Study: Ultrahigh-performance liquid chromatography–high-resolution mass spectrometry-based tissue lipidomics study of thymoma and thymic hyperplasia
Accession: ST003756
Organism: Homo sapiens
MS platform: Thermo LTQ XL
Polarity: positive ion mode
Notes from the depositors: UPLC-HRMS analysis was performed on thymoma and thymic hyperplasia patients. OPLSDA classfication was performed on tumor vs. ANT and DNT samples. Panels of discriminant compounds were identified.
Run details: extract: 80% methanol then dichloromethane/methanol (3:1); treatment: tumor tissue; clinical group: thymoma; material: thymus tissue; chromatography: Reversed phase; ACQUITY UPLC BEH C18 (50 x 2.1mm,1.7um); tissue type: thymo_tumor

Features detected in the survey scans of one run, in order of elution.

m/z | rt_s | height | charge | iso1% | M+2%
766.515 | 435 | 3.8e4 | 1 | 44 | -
784.491 | 435 | 3.6e4 | 1 | 48 | -
766.643 | 435 | 3.5e4 | 1 | 50 | -
785.660 | 435 | 3.3e4 | - | - | -
810.530 | 435 | 2.2e4 | - | - | -
966.091 | 435 | 1.9e4 | - | - | -
748.471 | 435 | 1.4e4 | - | - | -
202.653 | 435 | 1.3e4 | - | - | -
810.520 | 435 | 1.3e4 | - | - | -
618.300 | 435 | 1.3e4 | - | - | -
241.527 | 435 | 1.1e4 | - | - | -
785.559 | 436 | 7.2e4 | - | - | -
784.521 | 436 | 6.6e4 | 1 | 52 | -
810.569 | 436 | 5.0e4 | 1 | 49 | 61
784.668 | 436 | 2.9e4 | 1 | 64 | -
766.627 | 436 | 2.1e4 | - | - | -
788.558 | 436 | 1.7e4 | - | - | -
810.543 | 436 | 1.6e4 | - | - | -
718.562 | 436 | 1.6e4 | - | - | -
184.170 | 436 | 1.5e4 | - | - | -
782.602 | 436 | 1.4e4 | - | - | -
732.573 | 436 | 1.4e4 | - | - | -
785.688 | 436 | 1.4e4 | - | - | -
782.541 | 436 | 1.2e4 | - | - | -
809.610 | 436 | 2.8e4 | - | - | -
777.555 | 436 | 1.2e4 | - | - | -
810.627 | 437 | 6.0e4 | - | - | -
785.632 | 437 | 6.0e4 | 1 | 30 | -
682.540 | 437 | 4.0e4 | - | - | -
438.466 | 437 | 2.0e4 | - | - | -
759.611 | 437 | 1.5e4 | - | - | -
816.573 | 437 | 1.1e4 | - | - | -
784.400 | 438 | 1.6e4 | 3 | 129 | -
704.595 | 438 | 1.6e4 | - | - | -
844.620 | 438 | 1.5e4 | - | - | -
762.529 | 439 | 7.6e4 | 1 | 36 | -
784.508 | 439 | 3.6e4 | - | - | -
749.573 | 439 | 1.7e4 | - | - | -
784.722 | 439 | 1.5e4 | - | - | -
198.361 | 439 | 1.0e4 | - | - | -
784.630 | 440 | 1.1e5 | - | - | -
766.618 | 440 | 5.7e4 | 1 | 43 | -
811.630 | 440 | 2.8e4 | - | - | -
783.594 | 440 | 2.0e4 | - | - | -
683.543 | 440 | 1.9e4 | - | - | -
808.628 | 440 | 1.5e4 | - | - | -
116.143 | 440 | 1.3e4 | - | - | -
810.706 | 440 | 1.3e4 | - | - | -
692.559 | 441 | 1.1e5 | 1 | 42 | 9
200.147 | 442 | 1.4e4 | - | - | -
758.512 | 442 | 1.2e4 | - | - | -
756.556 | 442 | 1.1e4 | - | - | -
800.557 | 443 | 7.5e4 | - | - | -
138.055 | 443 | 3.8e4 | - | - | -
793.612 | 443 | 2.5e4 | - | - | -
170.066 | 443 | 2.3e4 | - | - | -
748.593 | 443 | 2.0e4 | - | - | -
824.604 | 443 | 1.7e4 | - | - | -
784.474 | 443 | 1.6e4 | - | - | -
358.368 | 443 | 1.1e4 | - | - | -
198.284 | 444 | 3.9e4 | - | - | -
494.565 | 444 | 2.2e4 | 1 | 41 | -
799.593 | 444 | 2.1e4 | - | - | -
274.275 | 444 | 2.0e4 | - | - | -
705.609 | 444 | 1.8e4 | - | - | -
610.198 | 444 | 1.5e4 | - | - | -
810.674 | 444 | 1.1e4 | - | - | -
768.524 | 444 | 2.0e4 | - | - | -
811.569 | 444 | 2.0e4 | - | - | -
808.632 | 444 | 1.3e4 | - | - | -
187.126 | 444 | 1.1e4 | - | - | -
886.630 | 445 | 7.0e4 | - | - | -
801.560 | 445 | 2.7e4 | - | - | -
614.177 | 445 | 1.7e4 | - | - | -
744.609 | 445 | 1.3e4 | - | - | -
888.638 | 445 | 1.2e4 | - | - | -
796.552 | 445 | 1.1e4 | - | - | -
863.562 | 445 | 1.1e4 | - | - | -
782.539 | 445 | 1.1e4 | - | - | -
429.383 | 446 | 1.7e4 | - | - | -
192.150 | 446 | 1.3e4 | - | - | -
103.111 | 447 | 3.0e4 | - | - | -
746.608 | 447 | 1.4e4 | - | - | -
904.562 | 447 | 1.2e4 | - | - | -
122.096 | 447 | 1.1e4 | - | - | -
794.639 | 448 | 5.6e4 | 1 | 54 | 63
768.546 | 448 | 3.8e4 | - | - | -
430.408 | 448 | 2.8e4 | - | - | -
800.574 | 448 | 2.1e4 | - | - | -
742.609 | 448 | 1.5e4 | - | - | -
794.523 | 448 | 1.1e4 | - | - | -
827.661 | 449 | 2.0e4 | - | - | -
817.590 | 449 | 1.3e4 | - | - | -
338.342 | 450 | 4.3e4 | - | - | -
790.550 | 450 | 3.7e4 | - | - | -
200.144 | 450 | 3.2e4 | - | - | -
840.565 | 450 | 3.2e4 | 1 | 20 | -
804.588 | 450 | 2.9e4 | 1 | 44 | -
768.528 | 450 | 2.6e4 | - | - | -
966.112 | 450 | 1.7e4 | - | - | -
